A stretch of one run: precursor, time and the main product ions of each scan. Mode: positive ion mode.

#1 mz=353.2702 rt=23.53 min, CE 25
**> 10 %** 81.0708, 87.0576, 90.9775, 95.0865, 109.1022, 121.1022, 123.1176, 279.2340, 281.3237, 353.2680

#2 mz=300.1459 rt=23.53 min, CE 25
**> 10 %** 300.1457
**≤ 10 %** 81.0705, 83.0238, 89.0606, 110.9321, 216.9509, 234.9625, 265.1831, 265.2168

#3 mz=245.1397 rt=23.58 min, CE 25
**> 10 %** 83.0863, 97.1019, 107.0861, 113.9645, 121.1018, 125.0968, 135.0806, 139.0751, 189.1129, 245.1384

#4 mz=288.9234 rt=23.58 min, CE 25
**> 10 %** 90.9776, 220.9355

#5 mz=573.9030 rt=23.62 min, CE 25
**> 10 %** 87.6470, 124.2662, 126.2172, 143.6296, 148.7127, 203.5075, 227.1003, 227.1244, 230.6122, 356.4250

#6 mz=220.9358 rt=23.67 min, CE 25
**> 10 %** 90.9776

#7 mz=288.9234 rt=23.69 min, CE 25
**> 10 %** 90.9776, 220.9357

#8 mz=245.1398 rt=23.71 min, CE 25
**> 10 %** 83.0863, 97.1023, 107.0864, 125.0968, 133.1018, 147.1185, 189.1130, 227.1290, 227.8379, 245.1387

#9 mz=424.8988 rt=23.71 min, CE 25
**> 10 %** 90.9776, 220.9354, 288.9236, 356.8507, 374.8596
**≤ 10 %** 89.0601, 226.9266, 239.1511, 250.7540, 340.1707

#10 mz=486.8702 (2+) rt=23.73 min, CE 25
**> 10 %** 90.9775, 220.9356, 282.9067, 288.9220, 350.8937, 418.8825
**≤ 10 %** 87.4053, 230.0339, 263.5039, 301.5539

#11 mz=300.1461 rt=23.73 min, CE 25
**> 10 %** 300.1456
**≤ 10 %** 75.0341, 89.0606, 95.0863, 110.9328, 133.0860, 216.9512, 234.9619

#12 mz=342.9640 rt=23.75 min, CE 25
**> 10 %** 82.9459, 105.0343, 163.0758, 167.0275, 236.7705, 248.8711, 335.1728

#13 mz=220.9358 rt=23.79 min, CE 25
**> 10 %** 90.9776

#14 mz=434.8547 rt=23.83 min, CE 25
**> 10 %** 90.9774, 110.9306, 220.9355, 229.8624, 288.9240

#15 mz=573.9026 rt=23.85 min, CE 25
**> 10 %** 106.9957, 219.7644, 231.1952, 426.7990, 489.8068

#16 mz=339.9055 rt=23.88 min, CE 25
**> 10 %** 95.0865, 170.9582, 237.1824, 323.1519

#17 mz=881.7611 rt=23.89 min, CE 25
**> 10 %** 881.7573
**≤ 10 %** 97.9707, 228.8372, 577.5232, 579.5405, 580.5367, 599.5035, 603.5309, 625.5187, 749.7257

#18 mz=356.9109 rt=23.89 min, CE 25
**> 10 %** 90.9776, 220.9355, 288.9233, 311.2959
**≤ 10 %** 220.9578

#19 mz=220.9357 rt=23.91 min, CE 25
**> 10 %** 90.9776

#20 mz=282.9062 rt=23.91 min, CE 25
**> 10 %** 89.0609, 109.1021, 133.0869, 135.1172, 149.1328, 232.9297, 247.1706, 250.9393, 265.1813, 265.2165

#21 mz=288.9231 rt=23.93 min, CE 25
**> 10 %** 90.9776, 220.9354

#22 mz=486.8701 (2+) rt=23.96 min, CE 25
**> 10 %** 90.9774, 220.9358, 228.1927, 282.9060, 288.9234, 300.9188, 301.5558, 350.8930, 418.8808
**≤ 10 %** 110.9268

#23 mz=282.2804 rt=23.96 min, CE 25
**> 10 %** 90.9775, 95.0865, 97.1018, 214.0064, 247.2429, 265.2535, 282.2798
**≤ 10 %** 81.0705, 135.1178, 149.1340

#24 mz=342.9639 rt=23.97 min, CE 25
**> 10 %** 105.0345, 110.9362, 163.0760, 283.2628, 290.3506

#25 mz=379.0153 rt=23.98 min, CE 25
**> 10 %** 132.0755, 164.9203, 165.7930, 229.2826, 310.8526, 337.9787, 350.1258

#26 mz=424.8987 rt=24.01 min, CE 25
**> 10 %** 90.9776, 133.0862, 220.9354, 227.8074, 288.9232, 356.8505, 374.8621
**≤ 10 %** 164.9220

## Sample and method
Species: Mus musculus
Instrument: Thermo Q Exactive Plus Orbitrap
Genotype: LBP overexpression knock-in (LBP KI/KI)
Time: 16 weeks
Material: liver
Treatment: high-fat diet
Method: positive mode, reversed phase C18
Run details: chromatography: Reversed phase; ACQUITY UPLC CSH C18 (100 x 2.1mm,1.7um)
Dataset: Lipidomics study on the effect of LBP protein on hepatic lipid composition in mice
